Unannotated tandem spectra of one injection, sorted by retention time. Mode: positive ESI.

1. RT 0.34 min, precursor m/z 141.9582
strong (>30%): 84.9603 67.9355 72.9373
medium (5-30%): 98.9751 56.9423 102.9700 55.9367 96.9950 81.0678 78.9524 93.0433 128.0466 65.9409 70.9775 128.9397 104.0145 119.0183 80.0511 89.9402
weak (<5%): 130.9413 55.9239 117.1445

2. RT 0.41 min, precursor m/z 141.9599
strong (>30%): 84.9595 98.9743 97.9690
medium (5-30%): 67.9342 56.9412 100.9648 55.9345 139.0493 95.0215 100.9332 126.9681 140.0675 104.0087 118.9428 115.9998 128.9368 56.9325 116.9855 126.0542 60.9858 95.0867 72.9387

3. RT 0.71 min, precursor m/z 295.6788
strong (>30%): 90.9768
medium (5-30%): 158.9639 226.9517
weak (<5%): 104.1069

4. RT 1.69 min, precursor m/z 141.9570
strong (>30%): 84.9596 71.9510
medium (5-30%): 98.9761 67.9334 72.9350 62.9835 131.9596 131.9977 84.0490 56.9413 71.9297 77.0369 100.9308 87.0308 68.9428 71.9395 83.9305 78.9817 128.9400 140.1287 96.9935 98.0134

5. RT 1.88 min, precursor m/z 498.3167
strong (>30%): 230.1147 498.3155
medium (5-30%): 155.0796 129.1005 80.9463 218.0966 495.7966 391.9698 415.1799 396.4223 363.9305 420.0362 444.3986 246.0910 288.2254 496.2957 478.2453 70.0655 461.0498 216.1357 365.2350 397.8268

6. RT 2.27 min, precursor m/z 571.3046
strong (>30%): 230.1134
medium (5-30%): 215.1381 243.1352 225.1181 197.1266 213.0835 217.1371 231.1093 204.9582 312.3259 212.0991 301.9573 442.1421 72.0802 413.2715 400.4067 377.1690 129.0988 404.0414 384.0000 444.5271 246.1427

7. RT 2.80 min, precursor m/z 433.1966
strong (>30%): 229.1032 433.1994 397.6784 375.6863
medium (5-30%): 245.1284 376.1830 230.1043 324.1465 380.1680 398.6830 342.9752 135.0014 292.1601 424.6944 206.8865 307.7877 310.8971 323.1150 388.6707 267.1272 253.1406 287.0093

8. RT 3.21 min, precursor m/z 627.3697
strong (>30%): 627.3688
medium (5-30%): 411.2605 217.1199 318.1693
weak (<5%): 562.2463 537.9030 383.2606 536.6218 490.1599 196.9794 483.9294 580.0997 484.0063 500.0471 132.9863 294.1829 520.5497 135.0002 317.1484 454.8322 495.8541 508.3700

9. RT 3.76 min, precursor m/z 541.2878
strong (>30%): 541.2881
medium (5-30%): 129.1019
weak (<5%): 376.1884 460.7522 230.1510 507.6039 535.9531 430.2083 352.1805 535.2813 517.8945 525.7746 461.2532 268.1654 492.2678 521.5988 535.6075 539.2471 84.0450 507.9439 529.6047 431.2268

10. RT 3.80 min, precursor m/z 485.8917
strong (>30%): 245.1257 132.1018 476.7246
medium (5-30%): 483.3022 143.1177 342.1673 244.1288 449.2130 378.1701 410.1486 327.1581 477.7326 407.8805 408.4775 444.1231 217.1298 246.1312 403.2021 433.0709 422.1669 444.2971 408.2332

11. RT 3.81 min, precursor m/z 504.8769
strong (>30%): 504.8777 498.5400 498.8723 499.2080
medium (5-30%): 471.8839 472.2189 503.2591 472.5506 465.8814 499.5414 466.2117 215.1407 251.1493 466.5486 499.8759 243.1325
weak (<5%): 72.0804 467.2124 494.2114 410.1699 110.0700 500.2109

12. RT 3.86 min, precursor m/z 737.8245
strong (>30%): 737.8333 567.2345 243.1345 728.8233 567.7350 496.2763 342.2015
medium (5-30%): 518.2451 616.7714 156.0761 568.2368 383.1911 682.8417 595.3405 729.3229 618.3195 689.3542 729.8278 518.7457 728.3293 688.8391 517.7484

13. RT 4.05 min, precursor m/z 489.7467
strong (>30%): 382.6997 383.2008 187.1081
medium (5-30%): 70.0648 383.7023 279.1352 215.1021
weak (<5%): 72.0806 326.1566 116.0713 188.1097 120.0816 86.0960 185.0921 263.1404 213.1220 470.2417 438.2701 209.0904 208.1053 245.1251 136.0756

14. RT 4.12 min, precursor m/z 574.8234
strong (>30%): 446.2732 565.8185 258.1083 446.7742 566.3187 230.1132
medium (5-30%): 437.2025 574.8232 169.1332 566.8186 447.2758 240.0979 197.1280 525.3126 409.2071 567.3157 338.1345 241.0826 70.0647 310.2138 212.1030 259.1115

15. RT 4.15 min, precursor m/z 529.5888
strong (>30%): 243.1338 529.5892 215.1391 86.0964 517.7537
medium (5-30%): 356.2180 518.2543 496.9305 497.2645 133.0608 244.1365 455.2864 201.1235 156.0768 216.1424 406.1566 185.1648 212.1033 213.1596 422.2400 229.1184 497.5987

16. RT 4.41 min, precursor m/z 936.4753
strong (>30%): 821.4123 708.3289 936.4760 822.4144 709.3322 366.2131
medium (5-30%): 251.1503 571.2719 680.3307 458.1867 793.4167 110.0712 223.1546 823.4144 367.2166 804.3902 215.1030 479.2926 543.2773 681.3369 710.3359 341.1795

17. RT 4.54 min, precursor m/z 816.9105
strong (>30%): 731.8583 732.3594 732.8609
medium (5-30%): 261.1233 649.3185 613.8004 171.1123 365.1817 143.1178 233.1282 614.3018 649.8207 601.8004 733.3616 575.3170 268.1653 698.8534 816.9111 602.3022 734.3708 341.1814 237.1231

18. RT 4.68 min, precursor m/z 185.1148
strong (>30%): 84.9599 72.9364 97.9688
medium (5-30%): 118.9415 96.9370 113.9641 102.9693 99.9803 82.9881 98.9771 101.9506 128.9365 182.0963 69.0333 88.9309 130.9659 56.9429 67.0399 68.9801 69.9829 77.0391 112.9549

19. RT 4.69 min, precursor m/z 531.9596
strong (>30%): 219.1484 247.1436 120.0803 318.1805
medium (5-30%): 531.9583 449.9124 248.1467 450.2470 516.7881 426.2322 220.1530 530.2976 316.1653 217.1331 72.0804 136.0755 263.1379 517.2920 426.9018
weak (<5%): 245.1264 319.1839 70.0646

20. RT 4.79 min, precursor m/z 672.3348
strong (>30%): 205.0970 188.0702
medium (5-30%): 415.2328 70.0652 263.1389 206.0993 159.0912 341.1823 211.1426 416.2361
weak (<5%): 535.3201 566.2772 566.6115 189.0764 672.3257 104.0529 244.1304 120.0801 611.3189 300.1929 245.1257 318.1812

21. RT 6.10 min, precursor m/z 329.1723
strong (>30%): 329.1716
medium (5-30%): 119.0860
weak (<5%): 141.0663 131.0019 84.9607 184.0519 199.1112 161.1269 213.8873 155.8983 160.1204 214.9259 239.1759 198.9360 230.8685 261.1573 189.9117 259.1848 149.0127 165.0934 191.1022 220.0279

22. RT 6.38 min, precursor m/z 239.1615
strong (>30%): 105.0332
medium (5-30%): 77.0383 163.0761 62.9527 80.9468 123.0444 130.9968 135.1160 158.9715 101.9512
weak (<5%): 82.0732 80.0568 149.0569 138.0128 142.1563 114.9865 204.1528 106.0384 129.0718 171.0871 203.9021 59.0510

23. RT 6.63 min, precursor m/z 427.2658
strong (>30%): 427.2655
medium (5-30%): 241.2380 184.8877 284.9666 185.1152 351.1607 99.0803 254.9093 243.8859 244.9847 265.9868 353.7026 205.1128 242.8731 245.9251 263.9120 298.9209 313.0005 336.9906 215.0942 221.9503 341.9303

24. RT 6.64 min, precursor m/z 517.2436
strong (>30%): 517.2444 301.0756
medium (5-30%): 135.0001 310.8905 435.1842 86.0961 353.2043 265.8757 369.9386 264.0685 283.1035 276.1056 330.9601 430.5024 163.0013 185.1199 354.3902 366.6545 399.4883 402.9262 381.9198 493.2189

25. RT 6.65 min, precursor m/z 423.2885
strong (>30%): 250.1774 421.2304 336.8676 271.0776 240.2282 264.9374 203.1310 220.1646 157.0418 209.0832 338.9062 382.9651 341.0508 329.0735 334.9236 372.0450 281.0222 327.0951 281.1170 300.9043 247.1463 293.1203

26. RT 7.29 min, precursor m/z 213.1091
strong (>30%): 128.9862 84.9594 213.1102 131.9313 131.0152 170.9832 77.0371 155.0034 147.0315 132.9682
medium (5-30%): 132.0040 109.1001 211.1707 60.9597 97.9931 165.0047 187.0461 132.8879 155.9744 96.0925 146.0118 159.1114

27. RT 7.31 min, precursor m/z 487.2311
strong (>30%): 487.2297
medium (5-30%): 247.0300 80.9486 283.7964 90.9761 261.1113 208.0352 303.8217 437.0088 242.8307 332.9263 233.0766 213.9681 291.0426 296.9002 244.0103 247.8512 270.8622 336.0738 353.0131 394.8249 294.9253

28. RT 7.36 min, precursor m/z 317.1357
strong (>30%): 317.1396 315.1842
medium (5-30%): 315.1376 286.1657 251.0270 187.0932 247.0834 197.1023 186.9173 208.0149 210.9726 211.0938 264.2365 111.1180 198.8940 250.1819 83.0846 276.1067 294.8484 219.1339 237.1856 254.9425

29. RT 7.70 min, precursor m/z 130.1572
strong (>30%): 90.9038
medium (5-30%): 104.9082 98.9750 102.0443 92.9026 69.0371 73.0211 100.9471 103.0539 71.9536 110.9129 70.0678 89.9300 62.9331 62.9895 72.9363 74.9301 68.9417 82.9823 89.9057
weak (<5%): 63.9605

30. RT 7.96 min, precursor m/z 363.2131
strong (>30%): 363.2125 90.9772 273.1011 257.1193
medium (5-30%): 234.9961 257.2034 341.7945 229.0472 127.0059 242.0679 232.9346 245.9377 294.1150 99.0841 166.9938 233.9924 238.2520 263.1044 230.8628 241.1105 248.0470 306.8593

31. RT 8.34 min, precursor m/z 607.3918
strong (>30%): 315.1922
medium (5-30%): 320.2563 316.1956 479.1326 70.0650 428.4855 493.0704 547.7458 264.2058 313.1778 445.0272 459.2597 516.8806 555.9553 513.3951 300.8318 430.0227 390.1622 566.7280 177.1334 440.8613 538.1328

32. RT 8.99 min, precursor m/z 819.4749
strong (>30%): 421.2303 184.0728
medium (5-30%): 186.0760 408.7281 80.9475 204.0861 422.2324 135.0023 77.0368 233.0465 587.6875 383.0803 421.1068 576.7007 90.9734 268.0511 414.8511 539.9177 579.0858 584.2320 104.1104 449.0236

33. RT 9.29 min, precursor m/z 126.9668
strong (>30%): 124.0883 84.9610 126.9687 59.9302 116.9708 101.9482 57.9345 88.1138
medium (5-30%): 118.9656 113.9396 83.0600 84.9449 125.0877 83.9376 84.0441 98.9627 61.9293 105.9428 81.0722 74.9375 100.9569 58.9320

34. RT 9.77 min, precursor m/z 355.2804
strong (>30%): 355.2799
medium (5-30%): 79.0539 170.9939 140.9996 111.0782 81.0697 145.0141 174.9912 286.8570 97.1001 163.1499 353.2646 293.1814 90.9767 67.0558 208.9947 203.0232 353.1426 180.0897 187.1981 95.0867 109.1046

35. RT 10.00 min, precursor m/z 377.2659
strong (>30%): 120.0809 166.0867 80.9477 95.0840
medium (5-30%): 107.0487 317.1761 97.0997 81.0683 121.0775 90.9799 135.1186 143.9840 102.0914 235.0744 213.0157 219.1339 267.1253 335.1796 375.2208 91.0621 236.0681 321.1650

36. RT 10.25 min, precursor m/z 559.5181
strong (>30%): 559.5187 486.4299 123.1169
medium (5-30%): 487.4317 488.4453 420.3820 421.3881
weak (<5%): 90.9785 489.4502 81.0695 184.0732 129.9884 109.1009 124.1231 162.9069 271.0045 557.3699 412.2895 504.0526 233.9220 85.0838 544.5114

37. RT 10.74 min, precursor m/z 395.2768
strong (>30%): 90.9770 393.2102
medium (5-30%): 64.9766 135.0030 145.0137 158.9662 226.9504 129.9874 201.1556 184.0698 158.9935 200.0112 149.0242 178.9784 183.1661 227.9523 237.1113 155.0136 167.0186 393.2767 99.0807 163.0728

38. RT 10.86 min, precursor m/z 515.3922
strong (>30%): 515.3906
weak (<5%): 395.2769 90.9763 158.9641 129.9874 513.5297 513.3104 184.8912 513.4240 512.3362 135.0023 123.1162 334.2341 201.9730 395.2487 273.1699 456.3395 320.8568 71.0842 142.9481 290.1344 141.0877

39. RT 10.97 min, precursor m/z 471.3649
strong (>30%): 471.3648
weak (<5%): 469.3484 210.1086 469.2573 469.2979 155.1489 311.2959 468.4581 94.0284 278.1746 67.0152 302.2435 195.0627 405.1764 81.0173 193.1227 249.1465 261.0702 273.0269 343.1902 452.4265 147.1128

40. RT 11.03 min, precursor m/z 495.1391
strong (>30%): 493.3112 493.2243 493.3759 463.3362 493.3441 129.9888 327.2228 307.9617 267.1511 402.2886 155.0895 158.9821 180.1194 232.1367 120.9850 130.9961 301.1747 135.0132 320.2537 265.1380 347.2137 453.3169

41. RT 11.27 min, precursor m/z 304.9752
strong (>30%): 129.9878 302.3040 303.3069 303.1391 90.9771
medium (5-30%): 303.1776 64.9764 236.9850 151.9663 91.0530 106.0853 85.9957 135.0026 80.9479 146.0947 302.2730 132.9868 148.0877 231.1312 302.2460 302.2016 170.0331

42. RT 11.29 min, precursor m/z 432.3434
strong (>30%): 90.9769 129.9879 158.9634 432.3459
medium (5-30%): 85.9975 226.9498 429.3175 265.9632 197.9741 135.0030 430.3233 311.2920 119.0859 132.9894 262.9742 390.3479 120.9850 227.9684 415.3647 189.0139 219.0251 307.2402

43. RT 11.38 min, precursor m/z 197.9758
strong (>30%): 85.9978
medium (5-30%): 129.9886 90.9763 69.0689 184.0693
weak (<5%): 109.0933 128.1042 99.0798 177.9815 86.0949 138.9779 174.0943 151.9691 178.0051 184.0903 121.1056 196.1674 115.9627 81.0707 195.1121 129.0077 136.0859

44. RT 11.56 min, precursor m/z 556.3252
strong (>30%): 129.9876 85.9980
medium (5-30%): 449.3293 135.0008 216.9218 130.9980 265.9676 489.3150 332.9760 450.3302 177.0498 554.4660 554.3984 162.1006 501.3208 226.9631 359.1617 309.9905 333.0110 82.9427 553.4150 90.9764

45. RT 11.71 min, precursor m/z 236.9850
strong (>30%): 129.9876 85.9975
medium (5-30%): 151.9673 234.2214 62.9826 235.2173 112.0925 215.0036 87.0011 168.1376 181.0739 109.1015 164.1190 206.1302 163.0771 218.1549 214.1068 234.1163 108.0642 178.1151 178.1341 191.0889

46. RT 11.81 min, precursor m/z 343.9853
strong (>30%): 129.9877 341.2664 236.9853
medium (5-30%): 175.9532 133.0652 107.9662 169.9793 302.2433 301.0710 158.9653 90.9787 341.1934 342.1966 342.2685 189.0417 341.3578 174.0115 211.2095 227.2110 254.2494 342.3303 185.1261

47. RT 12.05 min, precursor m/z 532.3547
strong (>30%): 532.3568
medium (5-30%): 226.9517
weak (<5%): 90.9759 144.0777 318.2373 188.1025 529.4101 529.3381 161.0186 362.9299 80.9475 109.1015 129.9899 158.9634 530.3171 465.1641 265.9608 513.4185 530.4163 281.0657 289.9633 241.9979

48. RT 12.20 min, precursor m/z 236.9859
strong (>30%): 129.9872 85.9980
medium (5-30%): 151.9700 62.9805 234.2165 235.2320 90.9765 166.0833 130.9842 123.0802 118.9747 166.1211 205.0921 235.1527 83.0859 99.0797 137.0798 126.0010 234.1913 64.9771 122.1137 198.1034

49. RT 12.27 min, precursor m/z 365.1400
strong (>30%): 365.1352 129.9876 226.9504 90.9772 158.9639
medium (5-30%): 363.2104 197.9736 362.3009 362.1963 363.3827 191.0645 130.9912
weak (<5%): 363.1677 196.0930 96.9920 194.1157 135.0002 261.1074 362.3796 280.1600 246.1998 277.1451

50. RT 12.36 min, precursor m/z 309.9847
strong (>30%): 135.0029
medium (5-30%): 90.9764 107.9669 175.0338 132.9877 158.9632 308.2167 307.1891 64.9764 129.9870 226.9506 62.9823 250.1188 71.0472 142.9368 308.3145 293.2541 308.2668 168.1405 123.0413 156.9837 295.2264

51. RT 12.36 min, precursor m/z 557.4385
strong (>30%): 557.4406
medium (5-30%): 554.3704 129.9875 554.8745 158.9643 555.3736 90.9760 320.2527 226.9504 318.2410 265.9610 107.9657 502.3305 170.0278 287.0893 426.7896 555.4142 501.7987 86.0041 343.2281 62.9821 385.1942

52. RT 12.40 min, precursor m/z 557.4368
strong (>30%): 129.9883 557.4360
medium (5-30%): 554.3984 554.8719 226.9506 555.4321 107.9683 554.3541 236.9809 288.1606 350.8311 197.9720 235.9086 106.9652 265.9609 307.0532 337.0252 247.0947 80.9469 336.2003 555.3769 158.9629

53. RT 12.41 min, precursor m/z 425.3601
strong (>30%): 425.3600
medium (5-30%): 129.9874 135.0027 320.2546 158.9643 62.9801 288.1552 174.0124 167.1039 144.9676
weak (<5%): 90.9794 80.9482 176.1076 255.0545 64.9769 139.0751 182.9614 288.1877 290.2101 231.9453 126.9676 191.0670

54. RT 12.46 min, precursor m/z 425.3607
strong (>30%): 425.3595 318.2422
medium (5-30%): 129.9899 288.1507 357.1508 135.0067 191.0434 321.2531 359.2440 344.2190 231.9546 221.1273 186.1172 302.8802 187.9428 127.0519 147.9964 151.9691 62.9835 243.0570 260.1351 359.2106

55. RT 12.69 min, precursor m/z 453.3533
strong (>30%): 450.3612 453.3540 129.9870 318.2395
medium (5-30%): 451.3641 413.2677 451.2997 158.9641 216.9263 451.1367 450.4054 321.9618 347.1938 182.9909 107.9660 320.2533 343.9836 409.3029 451.1847 385.9885 214.9684 226.9529

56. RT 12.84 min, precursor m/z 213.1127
strong (>30%): 125.0822 85.9979 109.1049 110.0701 163.0974 71.0890 184.1580 173.0818 184.1344 152.0904 196.1334 211.1187 59.0603 169.1070 171.0641 112.0766 135.0668 210.0920 67.0542 158.1007 147.1141 107.9692

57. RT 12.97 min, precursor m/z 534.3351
strong (>30%): 449.3581
medium (5-30%): 450.3612 531.3853 532.3883 107.9660 451.3698
weak (<5%): 532.4303 531.4875 124.0872 305.9769 333.9437 432.3601 532.3259 493.3961 426.2870 465.3293 226.9400 532.2601 335.2126 477.3588 532.4734 513.3542

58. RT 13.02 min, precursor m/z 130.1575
strong (>30%): 62.9292 64.9268
medium (5-30%): 88.1103 68.0481 98.0532 77.0371 123.9307

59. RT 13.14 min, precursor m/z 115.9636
strong (>30%): 72.9369
medium (5-30%): 74.9376 57.9350 59.9301 71.9290 73.9294 55.9339 76.9330 75.9263
weak (<5%): 61.9274 67.9345 71.9496 63.9272 104.9367 100.9417 76.9522 99.9491 99.9940 77.9221 78.9301 113.9543 107.9433

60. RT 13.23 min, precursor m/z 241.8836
strong (>30%): 72.9371 97.9686 113.9622 200.8694
medium (5-30%): 96.9374 84.9598 128.9398 101.9508 100.9436 114.9477 190.8734 218.8690 100.9671 128.9635 70.9591 90.9459 141.9619 173.8690 98.9699 172.8639 74.9529 204.8521

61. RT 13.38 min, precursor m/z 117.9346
strong (>30%): 72.9374 74.9339 81.9396 109.9428 79.9409
medium (5-30%): 107.9497 55.9330 67.9348 70.9573 70.9426 77.9982 87.0027 78.9840 102.9453 65.9423 97.9696 57.9345 71.9409 73.9380 80.9429 56.9421 71.0765

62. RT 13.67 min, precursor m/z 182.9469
strong (>30%): 97.9686 141.9578 72.9367 113.9643
medium (5-30%): 84.9597 114.9564 128.9387 112.9560 98.9736 159.9685 95.9726 115.9638 128.9515 100.9325 139.9630 88.9318 118.9419 126.9681 105.9349 140.9502
weak (<5%): 89.9399 117.9342

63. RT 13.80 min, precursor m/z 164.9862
strong (>30%): 84.9602
medium (5-30%): 105.0305 78.9847 90.9762 104.0081 72.9345 109.9434 119.0356 80.9915 119.9504 156.9613 86.9564 135.0430 96.9882 119.0506 83.9311 116.0080 137.0251 80.0629 98.9590 121.0290 129.9007

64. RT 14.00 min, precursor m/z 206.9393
strong (>30%): 84.9597 114.9833 118.9431 98.9743 113.9862 149.0199 128.9495 80.9939 151.9430 92.9494 148.0388
medium (5-30%): 131.0002 116.9733 135.0036 145.9312 147.9707 197.8979 132.9795 161.0405 119.9358 137.1303 159.9734

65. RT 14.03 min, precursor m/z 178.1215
strong (>30%): 98.9752 84.9602 105.0373
medium (5-30%): 158.9709 89.9396 114.9521 96.9402 82.9799 55.9341 62.9798 133.9589 74.9524 95.0895 58.9614 83.9517 107.9185 116.9375 94.8988 95.9736 71.9602 60.9867 116.9702

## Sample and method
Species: Penicillium solitum
Mass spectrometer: impact
Treatment: monoculture (no partner)
Medium: cheese curd agar
Strain: 12
Data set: Fungi IKproject pooledbiologicalreplicates MS2
Tags: fungi
Accession: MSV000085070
